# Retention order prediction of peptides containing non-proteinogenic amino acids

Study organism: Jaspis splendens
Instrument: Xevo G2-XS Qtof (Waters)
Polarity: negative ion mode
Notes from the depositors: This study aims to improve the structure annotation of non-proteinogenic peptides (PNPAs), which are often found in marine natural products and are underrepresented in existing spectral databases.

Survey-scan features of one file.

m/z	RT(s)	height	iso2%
98.939	736	8.0e2	-
234.820	736	7.2e2	-
106.041	739	1.0e3	-
201.860	740	8.7e2	-
98.939	742	7.3e2	-
101.939	743	8.3e2	-
106.041	749	2.2e3	-
106.041	752	1.3e3	-
101.939	757	7.6e2	-
102.933	757	9.8e2	-
234.822	757	7.9e2	-
383.705	757	7.6e2	-
100.934	758	1.8e4	-
101.934	758	2.5e3	-
198.866	758	8.7e2	-
144.924	758	3.3e3	-
199.850	758	1.2e3	-
99.926	758	2.6e3	-
184.865	758	1.5e3	-
200.860	758	7.6e3	-
98.939	758	8.7e2	-
201.860	758	1.8e3	-
198.863	758	7.0e2	-
115.921	759	2.5e3	-
234.823	759	6.6e2	-
228.855	759	1.3e3	-
117.929	759	6.7e2	-
228.855	760	8.9e2	-
199.850	762	9.3e2	-
199.853	763	6.8e2	-
98.940	764	7.3e2	-
198.864	764	6.7e2	-
112.987	764	6.6e2	-
201.858	764	6.8e2	-
339.202	766	4.9e3	-
485.286	766	3.1e3	-
390.875	766	1.6e3	-
141.937	766	9.1e2	-
116.929	766	5.2e3	-
325.185	766	1.5e3	-
299.048	766	1.1e3	-
300.875	766	9.7e2	-
464.802	766	9.2e2	-
475.815	766	8.0e2	-
344.867	766	3.5e3	-
351.870	766	1.1e3	-
143.953	766	1.1e3	-
132.923	766	8.2e2	-
188.945	766	7.6e2	-
346.868	766	6.8e2	-
340.862	766	4.0e3	-
342.858	766	3.3e3	-
305.864	766	2.7e3	-
129.937	766	1.7e3	-
104.929	766	1.5e3	-
192.931	766	1.0e3	-
337.864	766	7.9e2	-
219.879	766	6.7e2	-
146.924	766	2.1e3	-
425.798	766	1.8e3	79
217.883	766	1.3e3	-
490.796	766	1.2e3	-
307.857	766	1.1e3	-
148.920	766	1.0e3	-
296.869	766	9.9e2	-
189.939	766	7.8e2	-
203.939	766	7.2e2	-
529.727	766	7.0e2	-
425.801	766	1.7e3	81
250.865	766	1.2e3	-
252.862	766	1.1e3	-
488.790	766	1.1e3	-
492.782	766	9.6e2	-
418.798	766	8.8e2	-
208.871	766	8.5e2	-
436.808	766	7.9e2	-
102.934	766	2.8e3	-
261.874	766	9.7e2	-
146.936	766	8.0e2	-
206.875	767	1.3e3	-
344.855	767	1.2e3	-
316.872	767	9.9e2	-
455.791	767	7.9e2	-
425.816	767	7.0e2	-
362.877	767	1.7e3	-
390.872	767	7.8e2	-
174.863	768	7.0e2	-
232.934	768	9.1e2	-
203.939	769	9.9e2	-
102.936	769	7.9e2	-
257.859	769	7.3e2	-
146.939	769	6.6e2	-
157.937	770	8.5e2	-
303.860	770	7.7e2	-
362.875	770	1.0e3	-
159.949	770	7.0e2	-
146.942	770	1.1e3	-
344.864	772	1.3e3	-
188.944	772	1.1e3	-
141.936	772	8.1e2	-
157.932	773	2.3e3	-
232.933	773	1.2e3	-
187.943	773	5.8e3	-
231.933	773	6.2e3	-
390.871	773	1.3e3	-
141.940	773	7.3e2	-
344.874	773	7.1e2	-
143.952	773	8.8e2	-
304.866	774	6.6e2	-
303.861	775	8.9e2	-
129.936	776	6.8e2	-
143.953	776	7.3e2	-
303.859	777	6.8e2	-
102.949	778	1.5e3	-
157.934	778	7.1e2	-
303.864	778	6.6e2	-
146.939	778	1.7e3	-
190.929	781	9.6e2	-
352.851	781	7.6e2	-
263.866	781	7.1e2	-
101.941	783	7.9e2	-
145.931	784	1.6e3	-
307.857	784	1.5e3	-
190.930	784	8.5e2	-
101.940	784	6.9e2	-
352.853	786	9.7e2	-
352.857	786	1.2e3	-
91.004	787	7.1e2	-
101.941	787	7.7e2	-
145.938	789	6.7e2	-
352.854	789	1.3e3	-
263.866	789	6.7e2	-
217.863	791	6.9e2	-
352.855	791	1.2e3	-
498.797	791	6.8e2	-
307.858	792	1.4e3	-
190.929	792	8.8e2	-
235.927	794	1.5e3	-
352.853	795	9.1e2	-
190.929	795	7.1e2	-
307.858	796	1.2e3	-
102.945	797	9.1e2	-
91.004	797	8.1e2	-
101.941	797	6.6e2	-
235.928	797	1.0e3	-
352.856	797	1.1e3	-
235.926	798	1.1e3	-
235.931	799	9.9e2	-
235.922	799	8.4e2	-
352.856	799	1.2e3	-
235.927	801	1.0e3	-
116.928	802	7.5e2	-
307.863	802	1.3e3	-
91.003	802	9.2e2	-
235.930	803	9.2e2	-
145.936	804	6.9e2	-
352.860	805	7.0e2	-
235.930	805	7.7e2	-
307.857	805	1.0e3	-
91.003	806	6.7e2	-
235.926	807	9.2e2	-
146.943	807	9.0e2	-
190.928	810	7.2e2	-
235.928	811	1.1e3	-
145.934	813	8.1e2	-
91.003	814	7.3e2	-
307.856	815	7.9e2	-
102.949	815	1.1e3	-
307.859	821	6.7e2	-
145.931	821	8.6e2	-
91.002	824	7.2e2	-
102.949	827	1.1e3	-
146.939	832	1.4e3	-
91.002	833	8.7e2	-
91.004	834	7.3e2	-
102.952	835	8.0e2	-
146.938	840	8.3e2	-
91.005	841	8.1e2	-
91.002	842	7.3e2	-
145.931	845	6.9e2	-
145.933	847	7.3e2	-
145.930	848	7.1e2	-
235.927	851	7.0e2	-
146.937	853	8.9e2	-
145.930	855	8.2e2	-
146.938	856	6.7e2	-
235.926	856	7.2e2	-
91.004	860	9.5e2	-
235.933	860	6.6e2	-
145.933	861	7.1e2	-
145.930	863	6.9e2	-
91.004	863	1.3e3	-
91.003	873	1.1e3	-
145.930	875	8.0e2	-
235.928	875	8.4e2	-
235.928	879	6.9e2	-
146.938	880	7.9e2	-
235.929	882	7.6e2	-
145.932	891	8.1e2	-
